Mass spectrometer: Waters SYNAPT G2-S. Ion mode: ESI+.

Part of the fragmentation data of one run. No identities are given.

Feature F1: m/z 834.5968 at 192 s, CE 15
125.000=10
184.073=100
185.074=6
208.032=8
221.084=28
222.085=7
266.998=9
281.048=10
281.054=17
282.057=8
283.050=8
328.965=6
341.012=5
341.021=8
343.016=6
355.070=45
356.070=32
357.065=18
415.035=5
416.038=8
563.533=5
834.598=32

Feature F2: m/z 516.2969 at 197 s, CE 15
104.108=7
125.001=13
126.022=5
145.101=3
184.074=100
313.271=4
319.242=5
337.250=8
459.246=15
462.267=8

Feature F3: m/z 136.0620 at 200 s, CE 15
119.036=100
119.040=22
121.088=4
136.062=54

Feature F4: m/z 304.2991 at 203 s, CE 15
116.070=6
126.091=5
134.060=7
136.071=6
144.056=7
149.085=5
159.080=11
163.094=6
174.092=7
186.087=5
204.101=7
206.021=6
212.236=78
214.119=7
235.147=8
239.873=8
242.948=7
251.147=5
262.185=12
272.165=7
290.169=6
304.297=100

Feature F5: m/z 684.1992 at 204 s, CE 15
147.066=29
192.164=26
207.033=40
221.085=49
222.083=9
267.000=24
268.996=9
281.050=26
325.983=8
341.017=100
342.018=41
343.013=23
344.015=6
355.069=55
356.064=7
356.071=8
357.064=8
400.986=8
429.086=44
430.089=23
431.086=15
684.204=7

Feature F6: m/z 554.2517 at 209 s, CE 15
125.001=14
184.074=70
226.175=11
411.227=26
414.268=12
429.240=58
484.415=20
496.333=14
496.344=13
497.205=12
497.334=13
500.219=61
500.234=25
501.216=12
518.227=42
518.239=25
519.241=16
536.241=86
537.236=31
538.246=15
538.351=13
554.255=100

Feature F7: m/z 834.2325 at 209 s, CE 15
147.066=16
184.073=86
185.076=11
221.084=37
222.086=16
266.994=11
267.001=25
267.999=11
268.996=13
281.047=27
281.054=31
282.052=41
283.046=16
341.020=20
355.068=100
356.070=45
357.065=36
358.067=11
417.032=13
651.537=16
652.538=13
834.245=18

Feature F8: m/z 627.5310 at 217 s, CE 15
105.071=27
117.070=7
119.086=20
131.091=7
132.095=6
161.131=7
189.126=7
203.176=7
203.181=7
207.034=7
311.292=6
341.021=6
341.305=100
342.308=24
385.720=6
395.313=7
535.292=7
554.245=6
560.258=6
610.592=6
627.524=32
627.535=70

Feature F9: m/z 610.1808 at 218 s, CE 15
147.065=17
221.083=42
221.089=14
222.088=12
248.992=13
265.014=11
265.022=25
266.999=98
268.000=39
268.996=22
281.052=92
282.048=25
285.005=12
326.966=19
327.967=17
355.067=100
356.070=44
357.063=13
357.073=19
400.983=27
401.982=31
415.034=14

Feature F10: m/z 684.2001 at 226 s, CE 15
147.063=9
147.067=11
149.044=10
207.033=33
221.084=52
266.998=30
281.044=9
281.051=24
285.008=8
324.986=21
341.017=100
342.018=44
343.015=31
355.069=45
356.072=8
357.069=10
359.034=8
400.985=13
429.088=42
430.086=20
431.084=8
684.191=13

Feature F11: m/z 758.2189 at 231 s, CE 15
124.999=8
147.066=13
184.073=100
185.077=5
207.032=15
221.084=17
222.085=5
267.000=7
281.050=65
282.050=15
283.047=8
324.987=5
326.964=11
341.016=17
342.019=11
355.070=13
356.070=5
415.036=13
429.087=7
503.109=7
504.112=5
758.215=7

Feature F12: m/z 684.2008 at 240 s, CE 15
147.066=25
207.032=32
221.084=45
267.000=33
267.999=13
269.001=6
281.049=19
282.056=7
283.052=6
324.986=17
326.967=7
341.017=100
342.017=36
343.009=6
343.016=13
355.069=41
356.070=7
357.069=9
429.086=54
430.087=11
431.087=15
684.201=14

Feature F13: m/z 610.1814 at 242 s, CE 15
147.064=20
149.045=9
221.084=46
222.082=6
222.088=6
265.019=9
266.995=36
267.004=13
267.996=27
268.995=23
281.050=68
282.058=11
355.068=100
356.063=10
356.071=39
357.065=22
400.980=25
400.986=14
402.975=6
415.038=8
490.769=33
581.328=6

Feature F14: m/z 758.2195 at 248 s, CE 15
125.000=8
147.066=26
149.044=9
184.073=95
207.031=24
221.083=23
221.089=10
222.085=7
265.018=8
266.999=11
281.050=100
282.051=23
324.985=7
326.962=7
341.017=37
342.018=14
355.071=15
415.035=13
429.088=20
503.104=13
505.103=7
758.213=9

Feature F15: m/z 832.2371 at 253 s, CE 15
147.066=9
149.047=7
184.074=28
207.029=13
207.034=13
221.083=42
221.089=12
222.086=11
266.998=29
268.002=6
281.050=91
282.049=20
283.048=7
326.965=14
341.016=29
341.024=10
342.025=6
355.069=100
356.070=41
357.066=17
504.101=6
832.238=19

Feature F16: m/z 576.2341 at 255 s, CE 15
122.098=2
163.149=2
178.052=1
184.069=1
281.191=1
296.302=1
312.077=1
328.961=1
400.984=2
420.952=1
423.699=1
424.064=1
429.744=1
452.498=1
518.926=1
526.190=1
526.273=1
533.545=1
547.758=1
554.901=1
576.234=100

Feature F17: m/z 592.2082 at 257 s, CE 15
137.132=1
165.097=1
184.074=1
282.277=1
304.165=1
398.407=1
431.168=1
457.333=1
478.263=1
500.610=1
501.228=1
507.017=1
514.847=1
529.494=1
536.234=1
540.057=1
544.085=1
547.361=1
573.475=1
575.190=1
592.208=100

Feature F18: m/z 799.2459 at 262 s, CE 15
145.106=31
184.073=100
264.264=37
266.213=26
420.075=37
455.367=26
496.268=28
510.057=25
517.940=25
519.225=26
538.260=42
560.243=28
577.240=42
577.329=47
592.207=71
594.202=45
614.520=37
716.447=30
726.089=31
772.367=28
773.009=43
783.611=31

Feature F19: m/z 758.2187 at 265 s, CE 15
147.067=17
149.043=6
184.074=84
207.033=19
221.084=30
266.997=7
281.051=100
282.051=21
283.048=7
326.966=16
327.968=6
341.017=47
342.017=13
343.015=7
355.068=16
356.070=7
415.034=15
429.088=20
430.085=10
503.107=12
504.109=6
758.225=9

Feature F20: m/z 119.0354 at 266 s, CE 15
113.059=100

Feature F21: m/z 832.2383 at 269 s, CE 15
147.065=9
184.074=17
207.032=22
221.084=62
222.086=15
267.000=21
267.995=7
281.052=68
282.052=11
326.963=7
327.969=7
341.013=8
341.020=18
355.069=100
356.064=9
356.072=28
357.062=11
357.069=13
400.986=12
417.029=7
429.090=10
832.238=14

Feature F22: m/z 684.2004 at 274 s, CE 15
147.065=11
149.045=8
207.033=31
208.031=7
209.031=6
221.084=44
222.086=7
266.995=12
267.000=10
281.050=33
283.047=6
324.988=16
341.018=100
342.016=29
343.016=17
355.071=39
356.068=22
400.982=7
429.088=41
430.091=18
431.089=11
684.200=19

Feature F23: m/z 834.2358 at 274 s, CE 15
147.064=17
184.074=53
207.032=14
221.084=62
222.085=30
223.083=16
267.000=22
268.001=14
281.050=100
282.052=65
283.048=50
341.017=40
342.018=22
343.016=16
355.070=90
356.064=34
356.072=57
357.063=31
357.070=34
416.038=17
651.534=43
834.235=45

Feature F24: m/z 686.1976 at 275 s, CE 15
147.064=72
148.066=31
207.031=79
221.086=69
222.081=34
223.081=28
266.999=48
281.047=38
282.051=44
324.983=31
326.981=26
341.014=45
341.020=44
342.011=29
342.018=88
343.015=100
355.066=35
356.074=40
357.067=34
429.089=59
430.089=68
431.081=36

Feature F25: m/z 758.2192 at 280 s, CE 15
147.063=11
147.067=10
149.046=8
184.068=8
184.075=48
207.033=20
221.083=21
266.997=10
281.052=100
282.050=18
282.055=14
283.047=14
326.965=20
341.017=51
342.023=10
343.016=11
355.070=14
415.035=17
430.091=7
503.106=9
504.105=8
758.220=10

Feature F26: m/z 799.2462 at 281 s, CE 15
184.074=100
203.997=27
237.197=23
334.371=34
339.789=27
350.101=32
380.975=40
463.280=36
531.160=23
560.140=34
592.202=43
592.213=55
593.208=32
608.384=33
624.342=29
625.052=25
650.174=40
660.552=23
664.606=27
681.058=27
705.694=23
771.712=36

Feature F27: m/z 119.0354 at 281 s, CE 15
111.894=100

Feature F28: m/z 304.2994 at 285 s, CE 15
127.055=9
135.953=13
167.013=9
174.090=9
183.902=9
188.108=10
192.998=9
205.968=24
207.026=9
207.104=9
212.237=100
213.237=18
213.244=17
223.132=8
245.061=14
249.110=10
262.179=16
272.164=22
286.157=12
289.259=9
290.179=10
304.296=82

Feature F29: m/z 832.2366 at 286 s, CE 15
147.065=13
149.044=7
184.073=11
207.032=22
221.083=46
222.083=12
266.999=34
268.001=6
281.051=84
282.050=14
283.048=9
324.987=6
326.962=7
326.970=6
341.015=17
342.018=10
355.070=100
356.071=35
357.073=13
415.036=10
832.227=7
832.246=8

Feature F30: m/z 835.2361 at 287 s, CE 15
207.031=26
221.081=34
221.088=36
222.085=36
266.998=30
267.998=28
281.052=76
282.052=47
283.045=25
283.053=45
328.964=19
341.018=18
355.070=100
356.067=76
357.064=93
358.064=28
400.984=18
415.036=17
416.042=35
651.529=24
652.538=18
835.229=19

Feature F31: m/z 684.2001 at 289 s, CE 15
147.065=18
207.032=39
208.033=7
209.029=6
221.083=43
222.085=9
266.999=27
281.050=19
282.052=8
324.985=21
341.017=100
342.015=24
343.012=20
355.070=36
356.070=15
400.978=11
429.087=53
430.083=11
430.095=9
431.076=7
431.090=12
684.202=14

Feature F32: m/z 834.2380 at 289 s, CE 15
147.067=23
184.074=30
207.034=17
221.085=54
222.083=18
223.081=12
266.998=31
268.000=22
281.051=100
282.052=32
283.047=23
341.018=35
342.020=15
343.016=13
355.070=68
356.070=76
357.061=19
357.070=43
415.036=18
417.031=13
651.532=22
834.227=13

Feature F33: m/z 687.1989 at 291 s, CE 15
207.033=76
209.031=47
221.085=57
222.088=41
223.086=27
266.999=54
268.999=35
283.049=35
283.055=21
341.018=100
342.015=33
342.022=89
343.014=83
343.021=24
344.010=37
355.066=23
356.071=32
357.070=43
358.062=30
430.087=41
431.083=53
432.091=34

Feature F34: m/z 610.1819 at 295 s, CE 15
147.065=13
207.034=7
221.085=32
222.086=8
266.999=61
267.997=8
281.051=54
282.055=11
283.050=10
326.966=11
327.970=6
355.068=100
356.068=31
356.078=9
357.062=7
357.071=9
358.069=9
400.980=32
415.033=9
416.037=6
514.194=6
610.182=8

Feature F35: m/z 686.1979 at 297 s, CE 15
137.044=17
147.066=34
148.068=17
207.032=28
221.087=25
223.084=16
267.000=24
267.997=24
281.051=31
283.050=22
341.017=100
342.015=60
342.023=45
343.010=44
343.017=53
355.074=27
356.072=21
402.981=16
429.091=24
430.085=41
431.086=35
686.201=32

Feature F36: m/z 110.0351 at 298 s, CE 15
105.069=100

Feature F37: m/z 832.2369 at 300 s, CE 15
147.065=16
149.044=7
207.034=14
221.085=52
222.085=9
223.082=5
266.999=41
267.998=7
281.051=58
282.051=14
283.049=7
326.963=15
341.018=31
342.016=9
355.069=100
356.069=30
357.067=17
400.984=16
415.036=15
416.033=8
429.089=9
832.242=11

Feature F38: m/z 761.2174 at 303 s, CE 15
147.067=28
184.075=23
207.032=24
221.084=36
266.997=20
281.051=100
282.051=73
283.048=63
284.048=17
326.966=11
329.961=13
341.017=42
342.015=12
343.010=16
343.017=16
355.067=12
357.067=9
415.029=10
417.042=9
430.088=15
433.083=9
505.103=9

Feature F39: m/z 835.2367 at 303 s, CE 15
149.045=18
221.085=62
222.082=22
266.998=47
268.000=19
268.999=20
281.051=100
282.050=80
283.052=25
326.965=28
328.960=21
341.018=32
342.020=18
343.016=51
355.068=65
356.069=83
357.066=100
358.068=31
401.988=22
402.982=25
417.035=19
431.084=22

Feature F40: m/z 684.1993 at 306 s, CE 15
147.066=20
149.044=7
207.032=28
221.084=38
223.081=7
266.996=17
267.003=10
267.999=8
281.050=16
324.985=13
341.017=100
342.018=28
343.014=12
355.069=29
356.067=9
357.068=7
400.986=11
401.985=9
429.087=47
430.086=21
431.084=8
684.196=13

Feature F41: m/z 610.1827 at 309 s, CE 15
137.047=14
147.065=13
221.084=32
221.092=9
248.994=11
267.001=33
267.998=8
274.112=8
281.049=93
283.048=13
313.257=9
326.968=9
355.068=100
356.062=15
356.072=29
357.068=10
365.969=9
383.992=12
400.984=24
401.979=11
405.161=10
526.024=9

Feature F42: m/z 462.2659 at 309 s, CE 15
107.085=48
126.022=77
128.064=46
130.078=35
137.047=69
154.072=61
156.088=37
157.100=51
183.115=50
185.136=57
201.163=40
211.148=39
213.163=100
252.070=43
295.244=39
316.156=61
319.236=54
337.250=78
338.254=43
357.106=36
374.805=37
462.264=83

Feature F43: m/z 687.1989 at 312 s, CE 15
207.032=27
209.029=21
221.083=34
221.090=15
222.083=17
223.084=16
266.998=23
269.001=27
281.049=17
284.050=20
341.018=81
342.018=68
343.016=100
344.015=46
355.069=41
357.065=25
358.069=19
402.988=16
429.084=22
431.089=56
432.082=26
687.202=18

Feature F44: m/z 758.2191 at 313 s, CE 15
147.065=12
147.069=6
184.074=18
207.032=18
221.084=26
222.085=6
266.999=14
281.050=100
282.051=24
283.051=13
324.986=6
326.963=12
341.017=37
342.018=10
343.016=12
355.069=13
415.030=6
415.040=8
416.035=11
429.084=6
503.106=6
758.214=11

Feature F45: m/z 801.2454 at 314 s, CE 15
112.896=21
125.097=21
184.072=19
184.080=16
255.225=21
317.092=16
341.946=19
397.889=100
398.752=15
436.658=25
446.205=17
451.957=30
519.228=36
522.354=17
549.911=17
574.226=18
596.456=50
610.140=18
638.364=17
680.938=21
785.450=17
789.473=25

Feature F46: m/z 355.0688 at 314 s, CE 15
120.090=21
135.083=14
137.046=34
151.145=18
154.072=19
159.118=23
181.168=16
199.143=16
202.883=16
213.258=22
224.103=15
225.122=16
250.965=25
250.971=39
267.000=100
268.005=15
296.918=55
307.783=32
309.714=23
324.988=50
335.053=15
338.214=15

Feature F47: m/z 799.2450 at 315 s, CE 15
116.159=27
134.061=29
137.044=47
184.071=40
221.082=39
262.758=67
274.948=43
279.088=35
355.070=29
364.122=28
391.768=32
478.472=28
502.203=33
540.541=41
623.505=27
625.695=70
661.275=32
677.625=50
680.477=40
708.353=100
774.340=36
782.400=34

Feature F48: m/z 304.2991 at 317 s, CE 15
134.162=21
150.984=9
164.068=9
179.213=10
199.086=11
202.045=10
212.237=86
213.242=17
226.931=12
230.949=10
236.163=11
247.184=9
250.970=18
251.935=10
255.029=10
262.178=16
272.160=9
285.698=18
289.921=10
295.023=10
297.832=13
304.298=100

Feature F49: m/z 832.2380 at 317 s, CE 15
147.067=13
207.031=11
208.032=6
221.084=43
222.085=4
266.999=26
281.051=76
282.047=4
282.051=12
283.049=7
326.966=9
341.019=26
342.020=7
343.016=6
355.070=100
356.070=32
357.067=20
415.032=6
415.040=6
416.040=4
429.085=7
832.241=14

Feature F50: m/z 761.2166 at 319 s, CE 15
147.065=49
184.073=73
207.033=47
208.034=17
221.085=39
223.080=22
266.993=22
281.050=100
281.058=18
282.053=71
283.046=67
283.055=23
284.051=27
326.963=19
341.019=47
342.017=28
343.018=68
344.013=20
355.068=25
357.076=16
505.104=34
506.100=21

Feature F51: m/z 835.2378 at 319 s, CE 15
207.033=42
221.083=34
222.082=41
223.083=20
266.997=35
267.999=16
268.997=16
281.050=73
282.049=35
282.056=16
283.041=16
283.050=16
328.962=17
342.013=21
343.016=25
355.071=100
356.067=31
356.077=48
357.068=63
358.067=17
505.104=17
835.239=29

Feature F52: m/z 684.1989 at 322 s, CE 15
147.065=21
149.044=12
207.033=40
221.084=54
222.085=14
267.000=41
267.999=7
281.052=28
324.983=7
324.993=8
341.017=100
342.012=9
342.020=28
343.014=12
355.069=39
356.070=11
357.066=9
400.981=19
429.088=54
430.081=15
431.083=14
684.194=14

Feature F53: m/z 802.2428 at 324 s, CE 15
124.998=49
133.086=39
184.077=75
266.749=49
339.046=90
352.083=49
355.410=59
378.675=51
381.144=71
426.362=49
465.230=42
465.241=93
557.871=61
564.143=39
598.207=100
614.089=54
676.829=46
696.857=76
719.418=61
737.712=46
764.893=58
795.886=41

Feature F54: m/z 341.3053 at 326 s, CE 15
117.056=14
154.090=100
159.109=15
177.015=13
189.074=16
196.008=14
240.232=49
240.238=28
247.188=11
259.765=15
281.051=25
283.114=11
296.129=11
296.921=23
297.294=12
323.711=13
324.981=38
325.206=11
326.137=14
326.956=17
326.965=50
327.972=25

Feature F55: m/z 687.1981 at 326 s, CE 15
140.843=44
147.064=39
149.045=25
207.031=70
221.084=34
266.998=34
268.999=28
281.056=29
282.052=26
283.051=33
341.016=71
341.941=26
342.018=76
343.016=100
343.026=30
344.014=53
355.074=29
357.066=69
402.980=40
429.087=33
430.086=26
431.086=64

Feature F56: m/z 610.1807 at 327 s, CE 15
147.065=16
149.045=13
205.054=13
221.084=82
222.082=23
223.081=13
266.998=100
267.999=14
281.050=60
301.052=10
327.962=10
355.071=99
356.063=19
356.072=26
357.069=22
391.463=15
400.976=14
400.986=17
401.978=9
401.988=15
415.034=16
506.692=12

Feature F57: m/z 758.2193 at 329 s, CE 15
147.066=27
149.044=8
184.073=26
207.030=13
207.034=19
208.033=8
221.084=40
266.999=14
281.051=100
282.052=22
283.051=17
326.965=14
327.966=7
341.018=57
342.018=16
355.071=21
415.034=22
429.088=14
430.086=8
503.103=9
504.110=10
505.104=9

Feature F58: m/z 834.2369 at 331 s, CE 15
147.066=37
184.073=16
207.033=25
221.085=56
222.087=17
223.077=10
266.995=13
267.000=17
267.998=21
268.997=11
281.051=73
282.051=61
283.051=24
341.016=33
342.016=14
355.070=100
356.070=72
357.061=26
357.072=27
358.065=12
400.987=11
834.234=16

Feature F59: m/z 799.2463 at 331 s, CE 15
112.898=80
184.071=100
184.077=38
221.994=49
244.786=34
262.757=85
266.999=54
301.989=33
313.275=35
404.139=41
456.359=44
463.219=40
490.380=41
501.858=40
523.462=31
591.124=54
592.198=50
598.328=30
643.291=30
645.197=31
667.080=64
742.318=40

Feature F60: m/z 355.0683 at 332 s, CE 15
105.068=26
143.090=32
145.103=35
159.114=33
166.079=29
179.967=39
180.072=29
209.132=27
213.104=32
222.941=27
229.196=38
239.177=27
250.966=100
257.125=31
268.981=39
268.996=42
287.199=25
319.749=32
324.987=34
341.020=41
341.809=25
355.064=34
